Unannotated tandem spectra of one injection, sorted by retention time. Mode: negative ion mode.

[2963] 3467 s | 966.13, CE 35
              Mass Relative intensity
            595.77                 20
            709.23                  8
            806.26                100
            841.23                 63
            922.26                 10
            929.93                 59
            943.60                 47
            946.15                 16
            947.38                  9
            948.81                 28

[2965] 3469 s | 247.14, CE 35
              Mass Relative intensity
            229.14                100

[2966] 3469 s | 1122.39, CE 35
              Mass Relative intensity
           1020.70                 20
           1059.81                 14
           1067.20                 33
           1075.71                100
           1103.82                 14
           1107.31                 20

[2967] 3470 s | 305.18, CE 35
              Mass Relative intensity
            174.95                  9
            209.07                  4
            227.17                 12
            243.14                 21
            259.15                  6
            261.03                 16
            269.23                 11
            286.34                  6
            287.26                100

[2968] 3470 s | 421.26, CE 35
              Mass Relative intensity
            339.67                 25
            341.08                 24
            357.41                 17
            375.11                100
            377.69                 18
            385.18                 15
            386.10                 15
            403.15                 42
            404.10                 31
            405.10                 25

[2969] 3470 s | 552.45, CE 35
              Mass Relative intensity
            221.91                 29
            383.94                 27
            456.52                 26
            465.38                 28
            490.08                 35
            508.00                 31
            514.13                 41
            516.31                 50
            533.91                 43
            535.06                100

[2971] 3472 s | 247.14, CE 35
              Mass Relative intensity
            229.14                100

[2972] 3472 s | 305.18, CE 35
              Mass Relative intensity
            174.95                  4
            227.23                 12
            243.21                  7
            261.12                  4
            268.99                 12
            287.25                100

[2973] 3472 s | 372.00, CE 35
              Mass Relative intensity
            327.20                 12
            336.15                100
            344.47                  4
            353.35                 46
            354.35                 14

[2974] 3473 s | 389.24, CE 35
              Mass Relative intensity
            253.04                  9
            275.26                 16
            293.18                 25
            303.30                 10
            317.03                  8
            329.18                  9
            343.07                 31
            345.29                 24
            353.33                 22
            371.21                100

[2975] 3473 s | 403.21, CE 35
              Mass Relative intensity
            307.19                 12
            313.37                 10
            315.07                 12
            332.16                 15
            339.28                 30
            357.21                 57
            359.26                 20
            362.23                 10
            365.07                 21
            385.12                100

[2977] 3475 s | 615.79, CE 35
              Mass Relative intensity
            411.14                 26
            555.31                 38
            557.55                 41
            568.98                 48
            570.03                 38
            576.97                 29
            578.12                 36
            580.22                 35
            588.62                 38
            597.59                100

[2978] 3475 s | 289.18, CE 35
              Mass Relative intensity
            271.15                100
            273.08                  4

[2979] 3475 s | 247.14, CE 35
              Mass Relative intensity
            229.32                 10
            230.21                100
            232.09                  5

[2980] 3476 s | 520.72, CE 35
              Mass Relative intensity
            357.93                 14
            384.03                 13
            424.39                 29
            459.07                 14
            474.04                100
            475.10                 36
            484.26                 26
            498.41                 14
            503.28                 17
            520.72                 17

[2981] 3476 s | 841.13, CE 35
              Mass Relative intensity
            705.81                 37
            726.91                100
            736.79                 42
            745.26                 77
            794.73                 65
            798.82                 50
            799.63                 72
            805.73                 43
            822.07                 39
            822.95                 60

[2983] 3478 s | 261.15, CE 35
              Mass Relative intensity
            243.19                100

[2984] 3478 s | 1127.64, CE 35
              Mass Relative intensity
           1010.23                100
           1087.52                 47
           1109.34                 56

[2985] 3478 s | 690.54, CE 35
              Mass Relative intensity
            617.71                 31
            635.10                 46
            642.49                 40
            644.30                100
            645.07                 55
            659.25                 26
            667.16                 77
            672.14                 29
            680.78                 52
            682.13                 25

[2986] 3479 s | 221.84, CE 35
              Mass Relative intensity
             94.94                 15
            125.16                 11
            139.13                 10
            177.08                 10
            183.83                  8
            184.93                 22
            193.92                  8
            203.84                100
            205.16                 15
            221.75                 10

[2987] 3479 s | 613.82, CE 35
              Mass Relative intensity
            440.56                 46
            499.72                 37
            517.15                 36
            549.09                 40
            567.28                 46
            568.15                100
            583.79                 33
            591.87                 66
            595.17                 35
            613.58                 49

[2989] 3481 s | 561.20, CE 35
              Mass Relative intensity
            488.63                 34
            515.28                100
            528.80                 23
            530.96                 16
            532.15                 16
            533.55                 44
            542.94                 63
            544.17                 18
            552.14                 98
            560.89                 37

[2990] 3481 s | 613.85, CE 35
              Mass Relative intensity
            321.30                 13
            426.01                 13
            467.19                 16
            542.32                 21
            565.55                 28
            567.11                 41
            582.40                 25
            593.22                 18
            595.37                100
            596.09                 37

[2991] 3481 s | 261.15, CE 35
              Mass Relative intensity
            243.15                100

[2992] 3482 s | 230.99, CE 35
              Mass Relative intensity
             92.92                  7
            169.10                  6
            170.25                  8
            180.83                  5
            185.20                 11
            187.03                 27
            212.02                  8
            213.11                100
            213.95                  9
            216.18                  8

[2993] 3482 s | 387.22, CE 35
              Mass Relative intensity
            297.04                  7
            303.60                  5
            325.30                  7
            329.37                 10
            341.22                 20
            342.91                  6
            351.31                 13
            352.16                 15
            369.27                100
            370.06                 12

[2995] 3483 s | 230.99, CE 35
              Mass Relative intensity
             93.08                  5
            142.95                  4
            169.01                  6
            186.44                 13
            187.36                  8
            212.10                 10
            213.06                100
            214.06                  9
            215.20                  5

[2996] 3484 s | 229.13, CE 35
              Mass Relative intensity
             74.95                 14
             92.98                 23
            167.12                  8
            168.22                  6
            169.08                 49
            183.16                 26
            185.04                 74
            211.09                100
            212.21                 21
            213.09                 86

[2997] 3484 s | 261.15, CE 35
              Mass Relative intensity
            243.13                100

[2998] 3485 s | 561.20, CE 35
              Mass Relative intensity
            473.10                 22
            481.18                 20
            488.43                 20
            514.76                 54
            523.06                 46
            524.90                 23
            529.20                 39
            542.69                100
            543.44                 63
            552.14                 49

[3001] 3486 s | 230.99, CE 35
              Mass Relative intensity
            125.13                  6
            169.36                  9
            170.16                  7
            184.95                  7
            187.06                 30
            201.95                  5
            212.42                 20
            213.14                100
            214.17                 16
            215.18                  9

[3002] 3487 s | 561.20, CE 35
              Mass Relative intensity
            397.07                 25
            465.39                 11
            515.27                100
            515.92                 33
            523.20                 11
            525.23                 18
            527.65                 20
            542.97                 30
            544.05                 30
            560.86                 13

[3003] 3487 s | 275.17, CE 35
              Mass Relative intensity
            231.12                  6
            257.27                100

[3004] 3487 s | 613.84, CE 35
              Mass Relative intensity
            337.29                 75
            353.22                 35
            517.30                 53
            556.58                 44
            567.46                 42
            568.89                 93
            570.77                 66
            584.42                 41
            595.34                 68
            596.19                100

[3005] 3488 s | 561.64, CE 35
              Mass Relative intensity
            269.00                 27
            451.86                 14
            466.73                 18
            471.13                 17
            487.17                 26
            492.39                 42
            498.76                 26
            525.37                 24
            542.98                100
            543.83                 50

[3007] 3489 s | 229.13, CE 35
              Mass Relative intensity
             74.87                 29
             92.98                 19
            168.24                 32
            169.10                 52
            183.14                 13
            185.12                100
            201.16                 12
            211.07                 96
            212.42                 29
            213.23                 82

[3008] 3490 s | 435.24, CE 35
              Mass Relative intensity
            275.35                 13
            337.13                 14
            339.31                 14
            367.16                 16
            373.25                 14
            389.30                100
            391.18                 38
            399.18                 29
            404.73                 27
            417.05                 44

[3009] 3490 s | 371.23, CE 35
              Mass Relative intensity
            243.40                  4
            309.33                  9
            325.33                  6
            327.21                  7
            334.49                  5
            335.50                 19
            336.12                 56
            353.31                100

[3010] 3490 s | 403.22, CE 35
              Mass Relative intensity
            307.02                 22
            311.34                 17
            339.14                 20
            341.66                 22
            357.18                 91
            359.38                 30
            365.23                 28
            367.39                 25
            373.01                 16
            385.29                100

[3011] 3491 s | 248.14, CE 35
              Mass Relative intensity
            229.12                 10
            230.24                100

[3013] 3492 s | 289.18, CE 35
              Mass Relative intensity
            271.24                100

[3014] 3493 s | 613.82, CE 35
              Mass Relative intensity
            517.12                 43
            551.50                 72
            555.23                 39
            567.15                100
            567.85                 41
            576.79                 62
            577.85                 48
            586.06                 32
            594.47                 34
            595.91                 71

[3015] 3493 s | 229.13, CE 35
              Mass Relative intensity
             92.88                 10
            128.93                  6
            167.12                  7
            169.15                 31
            183.11                  9
            185.12                 44
            187.08                  7
            211.15                100
            212.15                 17
            213.11                 67

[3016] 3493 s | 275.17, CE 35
              Mass Relative intensity
            231.04                  5
            257.24                100
            259.15                  7

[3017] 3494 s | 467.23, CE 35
              Mass Relative intensity
            211.15                 15
            292.98                 13
            371.12                 26
            381.08                 21
            421.21                 63
            421.92                 28
            422.69                 20
            431.15                 14
            438.29                 17
            449.31                100

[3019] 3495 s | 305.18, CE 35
              Mass Relative intensity
            175.07                  6
            208.89                 11
            227.20                 10
            243.18                 15
            245.07                  5
            259.03                 12
            260.99                  9
            269.22                 21
            286.57                 13
            287.30                100

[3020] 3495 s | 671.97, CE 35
              Mass Relative intensity
            388.18                 31
            414.89                 33
            561.47                 36
            575.51                 44
            617.33                 37
            640.97                 77
            650.12                 33
            653.61                100
            654.34                 85
            656.10                 40

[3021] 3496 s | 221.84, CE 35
              Mass Relative intensity
            127.12                  9
            144.98                  6
            150.96                  9
            176.90                 16
            177.84                  9
            195.06                  8
            202.88                 11
            203.83                100
            204.54                 18
            206.76                 12

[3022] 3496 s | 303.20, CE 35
              Mass Relative intensity
            267.18                  6
            285.28                100

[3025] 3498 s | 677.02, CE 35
              Mass Relative intensity
            390.25                 12
            419.36                 12
            464.89                 12
            575.69                 13
            617.32                 38
            630.74                 77
            632.18                 13
            649.38                 25
            658.76                100
            659.89                 14

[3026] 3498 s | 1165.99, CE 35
              Mass Relative intensity
            971.38                 13
           1003.59                 39
           1006.27                100
           1110.78                  6
           1134.40                 34
           1147.72                  6

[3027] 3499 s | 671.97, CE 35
              Mass Relative intensity
            274.81                 55
            347.52                 40
            428.19                 26
            469.46                 23
            513.01                 27
            526.31                 35
            625.11                 63
            626.10                 61
            639.44                 60
            653.74                100

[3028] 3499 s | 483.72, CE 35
              Mass Relative intensity
            339.29                 33
            415.28                 35
            419.24                 28
            437.06                 94
            437.96                 32
            439.11                 40
            447.58                 50
            448.26                 87
            465.14                 90
            466.04                100

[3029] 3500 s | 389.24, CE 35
              Mass Relative intensity
            292.96                 12
            309.16                  8
            320.95                 12
            329.27                 10
            343.26                 10
            345.24                 17
            351.09                 10
            354.07                 10
            368.90                 15
            371.10                100

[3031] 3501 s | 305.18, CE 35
              Mass Relative intensity
            174.87                  9
            193.27                  4
            208.97                  8
            227.22                 11
            243.19                  8
            269.16                 10
            287.23                100

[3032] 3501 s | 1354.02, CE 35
              Mass Relative intensity
           1127.54                 42
           1282.05                100
           1307.70                 16

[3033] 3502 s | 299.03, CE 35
              Mass Relative intensity
            281.17                 23
            283.12                100

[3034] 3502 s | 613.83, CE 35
              Mass Relative intensity
            265.07                 25
            462.24                 31
            524.01                 20
            545.19                 30
            545.86                 36
            553.42                 20
            567.10                 22
            570.07                 45
            570.68                 29
            595.70                100

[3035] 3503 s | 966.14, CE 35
              Mass Relative intensity
            680.05                 50
            694.67                 21
            806.22                100
            851.09                 28
            868.32                 25
            902.04                  9
            947.95                 16

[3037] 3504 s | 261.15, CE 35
              Mass Relative intensity
            243.11                100

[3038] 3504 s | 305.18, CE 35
              Mass Relative intensity
            175.02                  6
            227.19                  5
            243.34                 11
            269.26                  7
            286.63                 10
            287.30                100

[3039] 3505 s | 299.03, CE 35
              Mass Relative intensity
            208.98                  4
            255.13                  7
            281.17                 24
            283.02                100

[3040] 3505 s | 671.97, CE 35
              Mass Relative intensity
            455.20                 17
            564.17                 31
            580.81                 28
            581.75                 17
            603.05                 27
            607.45                 40
            628.07                 40
            648.27                 44
            653.83                 49
            662.85                100

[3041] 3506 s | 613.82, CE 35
              Mass Relative intensity
            385.98                 31
            469.10                 12
            513.55                 11
            528.65                 14
            537.03                 10
            555.84                 29
            567.15                 22
            567.87                 57
            595.45                100
            596.57                 58

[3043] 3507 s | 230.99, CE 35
              Mass Relative intensity
             68.94                  6
            113.17                  7
            149.33                  5
            168.61                  8
            171.16                  5
            173.15                  5
            186.99                 38
            202.79                  6
            213.14                100

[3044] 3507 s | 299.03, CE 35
              Mass Relative intensity
            281.01                 28
            283.05                100

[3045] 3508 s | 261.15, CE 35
              Mass Relative intensity
            243.20                100

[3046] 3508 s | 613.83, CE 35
              Mass Relative intensity
            241.40                 37
            499.04                 37
            514.47                 31
            529.11                 29
            545.16                 29
            546.08                 26
            568.37                 34
            595.94                100
            596.60                 61
            598.11                 31

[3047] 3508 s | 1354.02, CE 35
              Mass Relative intensity
           1109.73                  6
           1345.00                100

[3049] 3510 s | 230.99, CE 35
              Mass Relative intensity
             94.57                  9
            143.02                 14
            171.17                 27
            184.82                 20
            186.22                 12
            187.12                 33
            194.80                  9
            203.12                  8
            212.81                100
            213.45                  8

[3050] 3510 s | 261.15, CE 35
              Mass Relative intensity
            243.16                100

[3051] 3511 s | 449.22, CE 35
              Mass Relative intensity
            354.15                 30
            375.16                 12
            403.11                100
            404.90                 19
            406.01                 12
            412.97                 16
            414.33                 18
            420.54                 14
            430.91                 33
            432.13                 33

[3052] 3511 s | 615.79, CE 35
              Mass Relative intensity
            386.18                 38
            457.81                 43
            475.36                 36
            547.09                 45
            569.99                 90
            580.09                 61
            584.81                 45
            587.91                 41
            596.88                 79
            597.76                100

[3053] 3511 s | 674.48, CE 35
              Mass Relative intensity
            443.93                 39
            502.28                 52
            560.10                 32
            560.97                 61
            584.91                 31
            628.21                 98
            630.10                 80
            651.04                100
            651.85                 41
            656.66                 88

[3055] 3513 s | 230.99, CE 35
              Mass Relative intensity
            121.09                 12
            149.17                 12
            169.03                 13
            180.98                 19
            184.91                 35
            186.92                 11
            188.90                 15
            194.72                  9
            212.29                 16
            213.12                100

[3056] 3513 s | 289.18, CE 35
              Mass Relative intensity
            271.18                100
            273.09                  4

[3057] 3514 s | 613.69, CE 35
              Mass Relative intensity
            292.97                 54
            479.25                 78
            502.05                 73
            517.34                 82
            551.08                 76
            567.96                100
            577.28                 62
            585.70                 55
            594.98                 77
            613.36                 63

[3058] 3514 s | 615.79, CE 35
              Mass Relative intensity
            323.07                 25
            475.97                 36
            519.19                 15
            535.51                 14
            555.41                 44
            569.37                100
            571.78                 63
            597.14                 63
            598.32                 40
            615.41                 33

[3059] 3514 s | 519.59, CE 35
              Mass Relative intensity
            184.87                 30
            378.01                 22
            473.25                100
            482.46                 33
            483.16                 53
            484.25                 25
            497.74                 37
            501.28                 93
            502.42                 53
            510.07                 89

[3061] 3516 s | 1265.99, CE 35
              Mass Relative intensity
            592.11                 31
           1006.14                  5
           1105.99                100

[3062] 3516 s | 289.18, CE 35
              Mass Relative intensity
            271.18                100

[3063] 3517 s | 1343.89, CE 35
              Mass Relative intensity
           1325.89                100

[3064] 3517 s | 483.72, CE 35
              Mass Relative intensity
            314.92                 30
            390.17                 31
            416.16                 21
            421.35                 17
            437.35                100
            438.11                 24
            439.25                 46
            446.27                 18
            448.25                 96
            452.40                 39

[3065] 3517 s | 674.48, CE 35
              Mass Relative intensity
            485.97                 23
            502.21                 17
            535.91                 18
            601.81                 31
            627.68                 29
            630.76                 52
            637.84                 15
            644.29                 19
            656.09                100
            660.30                 15

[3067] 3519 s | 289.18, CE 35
              Mass Relative intensity
            271.23                100

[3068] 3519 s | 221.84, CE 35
              Mass Relative intensity
            161.15                  7
            174.89                  6
            176.02                  9
            176.94                 30
            178.05                 21
            186.01                  8
            203.31                 60
            203.97                100
            205.00                 17
            206.21                 17

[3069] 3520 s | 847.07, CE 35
              Mass Relative intensity
            418.15                 41
            470.12                 21
            686.82                 58
            700.34                 45
            794.49                 24
            801.29                 51
            802.44                100
            829.25                 12
            829.87                 16
            838.09                 26

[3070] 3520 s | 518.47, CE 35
              Mass Relative intensity
            307.11                 39
            347.05                 26
            407.13                 19
            472.16                100
            472.89                 22
            473.80                 39
            482.10                 91
            500.05                 83
            501.07                 50
            509.95                 29

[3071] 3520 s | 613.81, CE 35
              Mass Relative intensity
            332.92                 41
            495.73                 25
            517.30                 47
            545.07                 33
            566.84                 67
            568.08                 35
            582.44                 85
            585.29                 47
            594.78                100
            595.62                 73

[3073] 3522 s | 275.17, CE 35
              Mass Relative intensity
            257.16                100

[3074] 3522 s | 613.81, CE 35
              Mass Relative intensity
            540.45                 52
            552.20                 37
            567.67                 66
            582.26                 66
            593.02                 64
            595.19                100
            596.05                 94
            604.13                 70
            605.13                 61
            605.96                 39

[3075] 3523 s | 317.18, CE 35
              Mass Relative intensity
            270.97                  6
            281.17                  5
            299.27                100

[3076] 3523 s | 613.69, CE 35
              Mass Relative intensity
            289.09                 16
            444.06                 17
            516.98                 13
            566.87                100
            567.90                 39
            569.44                 13
            577.07                 21
            590.52                 53
            595.07                 61
            606.10                 19

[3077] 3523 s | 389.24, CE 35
              Mass Relative intensity
            129.07                  7
            232.62                  7
            289.34                 11
            292.95                 11
            329.25                  9
            332.35                  6
            343.06                 24
            352.38                  9
            353.23                 25
            371.22                100

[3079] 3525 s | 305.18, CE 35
              Mass Relative intensity
            174.89                  4
            227.22                  8
            243.19                 17
            269.22                  6
            287.16                100

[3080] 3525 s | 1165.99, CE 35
              Mass Relative intensity
           1006.08                100
           1128.99                  4
           1161.11                 13

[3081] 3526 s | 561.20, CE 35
              Mass Relative intensity
            429.25                 16
            492.84                 51
            515.12                 51
            517.51                 26
            525.18                 17
            530.23                 26
            540.94                 38
            542.75                100
            543.65                 25
            545.67                 15

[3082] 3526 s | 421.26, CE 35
              Mass Relative intensity
            281.36                 30
            293.35                 39
            339.35                 31
            357.37                 61
            375.25                 76
            377.49                 30
            383.13                 24
            386.23                 22
            403.32                100
            403.96                 31

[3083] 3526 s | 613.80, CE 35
              Mass Relative intensity
            497.42                 24
            525.06                 24
            542.25                 27
            556.97                 25
            566.45                 23
            567.34                 79
            570.15                 23
            591.74                 40
            595.25                100
            596.80                 46

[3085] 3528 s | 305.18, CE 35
              Mass Relative intensity
            174.82                  5
            227.20                 12
            243.25                 11
            269.13                 12
            287.15                100

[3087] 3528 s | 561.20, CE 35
              Mass Relative intensity
            255.31                 41
            333.37                 33
            497.76                 29
            515.27                100
            515.92                 23
            517.29                 30
            523.64                 23
            530.28                 34
            537.41                 53
            542.88                 69

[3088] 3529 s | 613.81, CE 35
              Mass Relative intensity
            505.29                 79
            509.03                 53
            518.10                 82
            550.11                 54
            559.94                 52
            563.13                 78
            577.10                100
            577.98                 75
            609.56                 84
            614.04                 59

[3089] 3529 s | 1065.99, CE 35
              Mass Relative intensity
            905.95                100
            948.09                 15
           1047.65                  5

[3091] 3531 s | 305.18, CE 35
              Mass Relative intensity
            227.08                  9
            243.18                 16
            261.14                  5
            269.24                 10
            286.35                  4
            287.19                100

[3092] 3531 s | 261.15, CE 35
              Mass Relative intensity
            243.18                100

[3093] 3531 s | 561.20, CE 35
              Mass Relative intensity
            411.35                 13
            464.24                 24
            501.51                 12
            502.83                 13
            514.89                100
            525.14                 23
            531.70                 41
            542.78                 74
            543.68                 30
            551.89                 15

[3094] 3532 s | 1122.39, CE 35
              Mass Relative intensity
           1104.90                100

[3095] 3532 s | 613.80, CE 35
              Mass Relative intensity
            526.48                 49
            533.05                 87
            546.27                 50
            558.76                 42
            567.41                 60
            568.77                100
            583.38                 37
            595.25                 81
            596.51                 88
            605.28                 55

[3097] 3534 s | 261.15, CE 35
              Mass Relative intensity
            243.16                100

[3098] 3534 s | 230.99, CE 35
              Mass Relative intensity
             68.86                  7
            108.96                  5
            168.99                  7
            171.23                 18
            181.17                  8
            184.12                  6
            184.97                  7
            186.83                 39
            213.14                100
            214.62                  8

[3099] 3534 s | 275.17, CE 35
              Mass Relative intensity
            231.00                  6
            257.14                100
            259.11                  5

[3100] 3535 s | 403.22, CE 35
              Mass Relative intensity
            275.31                 18
            306.97                 20
            325.17                 16
            327.20                 52
            357.05                 88
            358.07                 19
            359.01                 45
            365.30                 23
            367.30                 21
            385.16                100

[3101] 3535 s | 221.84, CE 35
              Mass Relative intensity
             79.83                  6
             85.12                  6
            108.79                  6
            177.03                 17
            177.89                 12
            202.20                 11
            203.10                 22
            203.96                100
            204.96                 19
            206.76                 20

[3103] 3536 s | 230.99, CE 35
              Mass Relative intensity
            141.13                  6
            169.28                 28
            171.33                 12
            172.92                  7
            184.90                 32
            187.11                 32
            195.16                 19
            202.99                 43
            213.07                100
            215.17                 22

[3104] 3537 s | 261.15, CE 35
              Mass Relative intensity
            243.16                100

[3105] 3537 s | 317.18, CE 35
              Mass Relative intensity
            281.21                 12
            299.20                100

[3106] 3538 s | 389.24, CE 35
              Mass Relative intensity
            233.16                 14
            292.97                 28
            329.16                 34
            343.01                 29
            343.74                 23
            344.92                 28
            345.86                 31
            347.20                 19
            353.23                 49
            371.19                100

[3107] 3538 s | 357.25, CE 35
              Mass Relative intensity
            213.05                 30
            277.19                 24
            285.37                 35
            289.33                 29
            310.97                 58
            315.26                 46
            321.33                 23
            339.38                100
            341.34                 55
            343.07                 33

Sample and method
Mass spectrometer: LTQ-FT (Thermo Fisher Scientific)
This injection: blank injection
Dataset: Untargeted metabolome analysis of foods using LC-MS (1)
